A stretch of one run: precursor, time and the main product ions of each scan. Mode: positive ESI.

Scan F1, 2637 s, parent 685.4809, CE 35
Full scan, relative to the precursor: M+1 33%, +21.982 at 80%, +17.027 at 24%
667.453 : 10 / 666.426 : 27 / 658.264 : 8 / 654.436 : 22 / 626.236 : 11 / 616.995 : 19 / 605.620 : 7 / 591.775 : 14 / 587.173 : 26 / 575.440 : 7 / 573.410 : 100 / 570.597 : 13 / 544.327 : 13 / 474.887 : 18 / 473.865 : 11 / 429.312 : 13 / 409.039 : 10 / 408.287 : 37 / 407.404 : 14 / 405.392 : 24 / 373.425 : 33 / 351.311 : 7 / 335.364 : 11

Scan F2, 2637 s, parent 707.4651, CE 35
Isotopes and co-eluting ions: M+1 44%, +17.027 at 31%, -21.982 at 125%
689.756 : 1 / 675.459 : 7 / 627.575 : 3 / 616.797 : 1 / 613.543 : 16 / 609.656 : 2 / 596.074 : 5 / 595.443 : 100 / 577.232 : 3 / 559.215 : 4 / 549.927 : 1 / 521.550 : 3 / 503.550 : 4 / 491.229 : 4 / 487.375 : 2 / 485.340 : 2 / 469.450 : 4 / 451.340 : 1 / 448.416 : 2 / 447.294 : 1 / 387.349 : 2 / 351.271 : 2 / 350.163 : 2 / 335.230 : 1 / 331.365 : 2 / 325.385 : 2 / 315.292 : 2 / 283.164 : 4

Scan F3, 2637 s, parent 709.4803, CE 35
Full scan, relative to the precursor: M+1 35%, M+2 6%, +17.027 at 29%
691.580 : 3 / 690.821 : 4 / 677.252 : 1 / 673.332 : 1 / 639.352 : 2 / 611.389 : 6 / 597.503 : 100 / 596.691 : 33 / 595.695 : 2 / 579.635 : 3 / 561.696 : 4 / 560.885 : 3 / 558.309 : 2 / 522.655 : 5 / 499.392 : 3 / 491.379 : 4 / 489.424 : 3 / 482.403 : 1 / 473.436 : 2 / 470.848 : 2 / 469.315 : 2 / 453.111 : 2 / 431.405 : 3 / 423.333 : 1 / 413.667 : 4 / 353.270 : 6 / 342.951 : 2 / 291.099 : 1

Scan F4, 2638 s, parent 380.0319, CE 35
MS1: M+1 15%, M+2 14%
311.959 : 100

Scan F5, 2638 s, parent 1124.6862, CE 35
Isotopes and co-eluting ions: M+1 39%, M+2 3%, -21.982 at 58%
1106.595 : 28 / 1105.667 : 10 / 1096.799 : 3 / 1096.027 : 1 / 1067.594 : 3 / 1066.645 : 100 / 1065.635 : 37 / 1062.773 : 2 / 1061.869 : 1 / 1038.684 : 4 / 1037.911 : 2 / 995.526 : 8 / 994.575 : 3 / 949.607 : 2 / 899.653 : 2 / 864.542 : 2 / 863.677 : 1

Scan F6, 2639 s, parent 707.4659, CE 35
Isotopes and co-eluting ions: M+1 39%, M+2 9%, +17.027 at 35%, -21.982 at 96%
675.540 : 3 / 613.528 : 5 / 595.528 : 100 / 577.552 : 4 / 573.678 : 1 / 559.591 : 3 / 539.382 : 2 / 428.974 : 1 / 393.439 : 1

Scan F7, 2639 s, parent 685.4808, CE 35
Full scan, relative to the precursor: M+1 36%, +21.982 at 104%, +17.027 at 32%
657.663 : 15 / 641.888 : 40 / 591.834 : 15 / 587.499 : 77 / 573.603 : 100 / 546.237 : 31 / 482.448 : 19 / 473.153 : 17 / 446.363 : 6 / 431.276 : 14 / 425.209 : 9 / 360.364 : 18 / 343.718 : 22 / 300.728 : 14

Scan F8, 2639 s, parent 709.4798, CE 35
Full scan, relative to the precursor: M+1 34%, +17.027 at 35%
691.640 : 2 / 690.995 : 1 / 615.269 : 2 / 611.300 : 2 / 597.559 : 100 / 596.942 : 23 / 579.568 : 3 / 561.637 : 1 / 523.605 : 1 / 317.325 : 2

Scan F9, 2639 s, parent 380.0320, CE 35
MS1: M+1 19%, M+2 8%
311.878 : 100

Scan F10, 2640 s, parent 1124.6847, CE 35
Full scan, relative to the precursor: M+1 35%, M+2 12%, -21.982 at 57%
1106.601 : 26 / 1105.641 : 16 / 1096.655 : 4 / 1095.635 : 3 / 1067.589 : 2 / 1066.660 : 100 / 1065.683 : 75 / 1062.814 : 2 / 1061.635 : 1 / 1038.649 : 3 / 1037.641 : 3 / 995.630 : 8 / 994.566 : 7 / 899.567 : 1 / 898.587 : 2 / 864.583 : 2 / 863.536 : 2

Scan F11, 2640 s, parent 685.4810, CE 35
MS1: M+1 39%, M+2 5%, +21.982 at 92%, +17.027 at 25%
667.058 : 6 / 653.373 : 6 / 626.398 : 14 / 625.058 : 13 / 621.503 : 13 / 616.670 : 9 / 613.314 : 7 / 596.414 : 15 / 587.567 : 34 / 573.925 : 23 / 573.103 : 100 / 561.148 : 6 / 555.303 : 7 / 540.161 : 4 / 425.194 : 4 / 414.504 : 6 / 361.231 : 11 / 283.300 : 18 / 277.173 : 21 / 266.704 : 3 / 207.942 : 5

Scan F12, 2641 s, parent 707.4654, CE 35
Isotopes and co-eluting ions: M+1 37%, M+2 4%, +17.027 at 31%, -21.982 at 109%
613.611 : 5 / 609.438 : 1 / 596.099 : 1 / 595.493 : 100 / 577.518 : 4 / 573.705 : 2 / 559.558 : 2 / 521.537 : 3 / 503.199 : 3 / 335.305 : 1 / 317.301 : 1

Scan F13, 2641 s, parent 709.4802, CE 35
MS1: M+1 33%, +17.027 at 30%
691.223 : 6 / 615.889 : 2 / 614.819 : 1 / 611.575 : 1 / 597.453 : 100 / 596.634 : 25 / 595.479 : 2 / 592.552 : 1 / 579.053 : 2 / 509.400 : 2 / 505.569 : 3 / 469.521 : 1 / 440.761 : 1 / 337.292 : 1

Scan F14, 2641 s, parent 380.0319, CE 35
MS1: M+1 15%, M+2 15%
311.925 : 100

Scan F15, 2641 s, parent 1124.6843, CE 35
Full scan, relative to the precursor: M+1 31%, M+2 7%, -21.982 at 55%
1106.634 : 25 / 1105.666 : 8 / 1096.704 : 4 / 1095.638 : 1 / 1067.560 : 1 / 1066.632 : 100 / 1065.638 : 38 / 1062.725 : 1 / 1038.606 : 3 / 1037.758 : 1 / 995.583 : 7 / 994.591 : 3 / 949.648 : 1 / 899.592 : 2 / 898.671 : 1 / 864.505 : 2 / 863.568 : 1

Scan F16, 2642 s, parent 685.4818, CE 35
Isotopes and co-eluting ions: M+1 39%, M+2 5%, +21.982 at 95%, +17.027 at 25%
669.464 : 12 / 668.820 : 6 / 668.193 : 19 / 666.547 : 48 / 662.003 : 27 / 627.269 : 27 / 617.204 : 5 / 615.635 : 17 / 605.781 : 37 / 587.455 : 50 / 573.543 : 100 / 556.558 : 6 / 555.441 : 10 / 551.215 : 12 / 518.312 : 23 / 473.241 : 42 / 410.397 : 38 / 379.033 : 10 / 373.350 : 6 / 333.146 : 21 / 325.175 : 14

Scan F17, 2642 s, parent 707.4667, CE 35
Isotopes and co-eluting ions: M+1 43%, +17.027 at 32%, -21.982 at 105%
690.223 : 1 / 675.305 : 1 / 613.440 : 3 / 609.430 : 1 / 595.442 : 100 / 577.480 : 3 / 559.458 : 2 / 539.344 : 2 / 521.576 : 2 / 503.359 : 2 / 485.334 : 1 / 317.209 : 1

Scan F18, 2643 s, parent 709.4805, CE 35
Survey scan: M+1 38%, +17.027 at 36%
691.326 : 2 / 611.516 : 2 / 598.100 : 1 / 597.475 : 100 / 596.819 : 9 / 595.491 : 2 / 579.282 : 2 / 561.607 : 2 / 505.497 : 2 / 439.440 : 1 / 279.303 : 1

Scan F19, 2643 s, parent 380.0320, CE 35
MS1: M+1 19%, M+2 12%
311.963 : 100

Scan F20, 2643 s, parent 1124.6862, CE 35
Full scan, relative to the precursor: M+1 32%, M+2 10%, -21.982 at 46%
1106.658 : 24 / 1105.684 : 12 / 1096.755 : 3 / 1095.645 : 2 / 1067.657 : 2 / 1066.642 : 100 / 1065.615 : 55 / 1062.783 : 2 / 1038.696 : 3 / 1037.650 : 2 / 995.637 : 7 / 994.594 : 4 / 899.523 : 2 / 898.528 : 1 / 864.552 : 2 / 863.505 : 1

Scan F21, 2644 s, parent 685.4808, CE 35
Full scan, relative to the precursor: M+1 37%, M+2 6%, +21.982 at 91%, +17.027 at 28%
667.622 : 16 / 666.738 : 8 / 653.306 : 11 / 643.756 : 6 / 627.477 : 21 / 605.894 : 10 / 587.312 : 7 / 585.540 : 5 / 573.456 : 100 / 572.056 : 10 / 565.435 : 20 / 557.350 : 15 / 551.314 : 5 / 547.729 : 7 / 529.278 : 4 / 527.134 : 7 / 523.486 : 5 / 482.448 : 8 / 481.486 : 7 / 473.022 : 10 / 425.493 : 11 / 382.444 : 7 / 356.007 : 3 / 330.337 : 3 / 317.221 : 27 / 292.315 : 11 / 274.328 : 4 / 261.095 : 8

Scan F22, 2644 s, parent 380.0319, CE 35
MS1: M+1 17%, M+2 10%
311.896 : 100

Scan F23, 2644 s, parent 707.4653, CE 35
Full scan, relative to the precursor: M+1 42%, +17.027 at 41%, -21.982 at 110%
689.315 : 9 / 613.481 : 9 / 610.225 : 1 / 609.454 : 6 / 600.743 : 2 / 596.065 : 3 / 595.428 : 100 / 577.420 : 2 / 573.572 : 4 / 560.009 : 1 / 521.434 : 4 / 503.531 : 1 / 499.525 : 3 / 497.319 : 1 / 469.150 : 2 / 451.300 : 2 / 447.256 : 3 / 429.902 : 1 / 355.121 : 2 / 297.259 : 1 / 248.821 : 1

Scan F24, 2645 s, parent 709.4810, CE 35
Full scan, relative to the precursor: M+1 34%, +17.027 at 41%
691.328 : 3 / 611.593 : 1 / 597.451 : 100 / 595.777 : 1 / 579.271 : 2 / 561.422 : 1 / 541.549 : 1 / 523.407 : 1 / 317.365 : 2

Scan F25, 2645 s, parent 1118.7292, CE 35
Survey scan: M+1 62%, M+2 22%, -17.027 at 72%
1092.114 : 79 / 1091.466 : 63 / 1088.233 : 46 / 1075.896 : 80 / 1033.603 : 45 / 1028.595 : 54 / 1011.537 : 100 / 1008.958 : 54 / 1007.399 : 71 / 900.812 : 42 / 859.811 : 75 / 722.654 : 90 / 666.710 : 43 / 653.528 : 55 / 586.632 : 44 / 569.078 : 79 / 463.083 : 38

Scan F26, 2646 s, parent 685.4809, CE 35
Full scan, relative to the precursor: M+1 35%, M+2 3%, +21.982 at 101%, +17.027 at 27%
667.661 : 25 / 653.424 : 19 / 642.324 : 10 / 627.239 : 23 / 626.339 : 12 / 605.754 : 10 / 601.257 : 4 / 600.568 : 19 / 599.419 : 11 / 587.188 : 7 / 583.439 : 12 / 573.392 : 100 / 569.208 : 25 / 567.714 : 18 / 540.185 : 7 / 499.763 : 16 / 477.286 : 4 / 467.329 : 5 / 410.421 : 9 / 394.210 : 8 / 381.278 : 23 / 368.378 : 8 / 317.302 : 17 / 270.106 : 3 / 254.248 : 16

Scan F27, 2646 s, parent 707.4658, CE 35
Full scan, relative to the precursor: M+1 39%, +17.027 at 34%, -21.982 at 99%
689.393 : 2 / 675.407 : 2 / 613.520 : 5 / 609.499 : 3 / 595.542 : 100 / 577.520 : 3 / 573.490 : 2 / 559.556 : 4 / 547.612 : 1 / 521.347 : 6 / 507.438 : 1 / 317.319 : 2

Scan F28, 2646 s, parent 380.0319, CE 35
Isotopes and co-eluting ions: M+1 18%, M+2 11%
311.937 : 100

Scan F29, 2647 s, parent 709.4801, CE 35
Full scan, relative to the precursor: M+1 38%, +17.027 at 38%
691.496 : 4 / 611.589 : 5 / 597.457 : 100 / 595.273 : 1 / 579.488 : 3 / 561.378 : 2 / 541.424 : 1

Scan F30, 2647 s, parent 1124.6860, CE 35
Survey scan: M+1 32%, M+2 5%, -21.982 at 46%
1106.590 : 23 / 1105.648 : 20 / 1096.662 : 4 / 1095.619 : 3 / 1067.575 : 2 / 1066.639 : 100 / 1065.677 : 95 / 1062.777 : 1 / 1061.733 : 2 / 1038.699 : 4 / 1037.649 : 3 / 995.593 : 7 / 994.578 : 7 / 967.719 : 1 / 949.650 : 1 / 948.606 : 1 / 899.521 : 1 / 898.509 : 2 / 882.627 : 1 / 881.594 : 1 / 864.418 : 1 / 863.429 : 2

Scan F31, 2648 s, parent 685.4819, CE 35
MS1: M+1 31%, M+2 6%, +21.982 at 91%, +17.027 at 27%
675.556 : 49 / 667.392 : 65 / 666.308 : 23 / 653.200 : 13 / 644.585 : 33 / 631.305 : 14 / 622.481 : 52 / 611.681 : 8 / 587.301 : 70 / 583.639 : 25 / 574.501 : 41 / 573.470 : 100 / 499.380 : 42 / 380.394 : 25 / 373.237 : 14 / 353.241 : 23 / 341.231 : 9 / 317.243 : 16 / 302.367 : 27

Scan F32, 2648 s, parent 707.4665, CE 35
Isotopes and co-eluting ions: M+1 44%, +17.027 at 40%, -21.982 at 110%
689.136 : 2 / 675.604 : 1 / 613.537 : 5 / 609.475 : 2 / 595.467 : 100 / 591.101 : 1 / 577.584 : 3 / 573.450 : 1 / 559.442 : 2 / 539.507 : 2 / 521.557 : 4 / 503.516 : 2 / 435.317 : 1 / 429.440 : 1

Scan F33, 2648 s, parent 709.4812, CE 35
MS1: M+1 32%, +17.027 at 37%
691.568 : 2 / 611.359 : 2 / 597.427 : 100 / 579.500 : 2 / 541.534 : 1 / 523.355 : 1

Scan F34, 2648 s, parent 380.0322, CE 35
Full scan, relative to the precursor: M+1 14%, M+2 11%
311.903 : 100

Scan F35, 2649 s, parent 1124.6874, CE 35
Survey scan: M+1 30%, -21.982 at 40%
1106.677 : 25 / 1105.657 : 22 / 1096.786 : 4 / 1095.640 : 4 / 1067.645 : 2 / 1066.655 : 93 / 1065.659 : 100 / 1062.850 : 1 / 1061.703 : 1 / 1038.587 : 3 / 1037.602 : 4 / 995.547 : 7 / 994.544 : 6 / 948.566 : 2 / 899.618 : 1 / 898.655 : 2 / 864.555 : 2 / 863.512 : 3

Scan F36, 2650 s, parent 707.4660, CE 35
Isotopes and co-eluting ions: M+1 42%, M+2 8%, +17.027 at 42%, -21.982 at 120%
689.492 : 2 / 675.661 : 2 / 613.438 : 8 / 595.568 : 100 / 594.851 : 4 / 577.430 : 3 / 573.574 : 2 / 539.645 : 4 / 521.270 : 2 / 503.347 : 2 / 353.348 : 3 / 341.267 : 1

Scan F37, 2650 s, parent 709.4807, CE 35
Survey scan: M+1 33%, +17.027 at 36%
691.485 : 4 / 615.803 : 1 / 611.471 : 3 / 597.485 : 100 / 596.743 : 13 / 595.575 : 1 / 579.421 : 3 / 561.726 : 1 / 541.486 : 2 / 521.520 : 1

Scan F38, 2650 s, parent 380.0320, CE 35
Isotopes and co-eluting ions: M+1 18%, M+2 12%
311.906 : 100

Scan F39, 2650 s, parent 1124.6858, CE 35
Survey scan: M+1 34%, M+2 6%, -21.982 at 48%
1106.696 : 23 / 1105.811 : 15 / 1096.674 : 4 / 1095.616 : 2 / 1067.560 : 2 / 1066.618 : 100 / 1065.645 : 52 / 1062.766 : 2 / 1038.653 : 3 / 1037.640 : 2 / 995.594 : 7 / 994.528 : 5 / 949.545 : 1 / 899.698 : 1 / 898.561 : 1 / 864.587 : 1 / 863.425 : 2 / 768.326 : 1

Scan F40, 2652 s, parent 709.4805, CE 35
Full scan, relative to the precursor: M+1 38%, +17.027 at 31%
691.311 : 4 / 611.265 : 1 / 597.441 : 100 / 579.336 : 2 / 317.285 : 2

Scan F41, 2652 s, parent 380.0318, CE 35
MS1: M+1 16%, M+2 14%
311.959 : 100

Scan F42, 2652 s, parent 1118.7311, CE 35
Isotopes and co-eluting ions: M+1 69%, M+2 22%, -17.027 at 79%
1100.385 : 58 / 1091.674 : 87 / 1008.366 : 31 / 1000.617 : 30 / 989.321 : 100 / 973.697 : 92 / 950.738 : 66 / 895.789 : 74 / 876.562 : 35 / 783.411 : 19 / 779.670 : 19 / 604.294 : 42 / 521.463 : 34

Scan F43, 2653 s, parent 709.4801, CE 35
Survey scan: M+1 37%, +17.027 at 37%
691.285 : 4 / 638.396 : 1 / 611.351 : 3 / 597.627 : 100 / 596.999 : 38 / 595.493 : 1 / 579.295 : 1 / 561.546 : 1 / 541.648 : 1 / 505.250 : 1 / 471.251 : 1

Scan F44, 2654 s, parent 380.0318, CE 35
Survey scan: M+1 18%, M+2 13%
311.883 : 100

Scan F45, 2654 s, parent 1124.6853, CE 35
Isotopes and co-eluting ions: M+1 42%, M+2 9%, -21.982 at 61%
1106.617 : 27 / 1105.672 : 11 / 1096.650 : 4 / 1095.592 : 1 / 1067.672 : 2 / 1066.606 : 100 / 1065.601 : 52 / 1062.780 : 1 / 1038.633 : 3 / 1037.630 : 2 / 995.595 : 7 / 994.509 : 4 / 948.600 : 1 / 899.592 : 2 / 864.680 : 1 / 863.586 : 2

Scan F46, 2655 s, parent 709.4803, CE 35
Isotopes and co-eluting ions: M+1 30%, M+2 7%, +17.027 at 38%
691.408 : 2 / 611.633 : 2 / 597.566 : 100 / 596.348 : 6 / 579.516 : 1 / 561.429 : 2 / 541.470 : 1 / 317.387 : 1

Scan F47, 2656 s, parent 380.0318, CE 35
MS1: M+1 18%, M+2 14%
311.906 : 100

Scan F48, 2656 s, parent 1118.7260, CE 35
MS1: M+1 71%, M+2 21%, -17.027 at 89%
1091.974 : 38 / 1091.251 : 83 / 1075.496 : 28 / 1061.797 : 22 / 1013.542 : 31 / 1008.845 : 30 / 973.905 : 9 / 962.748 : 51 / 961.745 : 100 / 948.595 : 45 / 896.644 : 15 / 609.458 : 24 / 575.539 : 22 / 401.822 : 28

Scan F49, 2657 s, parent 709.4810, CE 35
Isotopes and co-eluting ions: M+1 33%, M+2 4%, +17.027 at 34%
691.470 : 1 / 611.470 : 2 / 597.513 : 100 / 595.760 : 1 / 579.375 : 2 / 523.052 : 2

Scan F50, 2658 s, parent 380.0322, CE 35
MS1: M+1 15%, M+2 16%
311.929 : 100

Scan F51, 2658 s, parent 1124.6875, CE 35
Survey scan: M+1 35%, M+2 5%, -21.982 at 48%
1106.631 : 25 / 1105.650 : 13 / 1096.668 : 4 / 1095.633 : 2 / 1067.609 : 2 / 1066.593 : 100 / 1065.654 : 58 / 1062.803 : 2 / 1038.612 : 4 / 1037.638 : 2 / 995.616 : 7 / 994.554 : 5 / 949.543 : 1 / 899.607 : 2 / 898.602 : 1 / 864.458 : 2 / 863.437 : 2

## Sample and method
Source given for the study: Brassica oleracea var. capitata
MS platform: LTQ-FT (Thermo Fisher Scientific)
This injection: tissue: leaf; cultivar: Hatukoi; organism: Brassica oleracea var. capitata
Study: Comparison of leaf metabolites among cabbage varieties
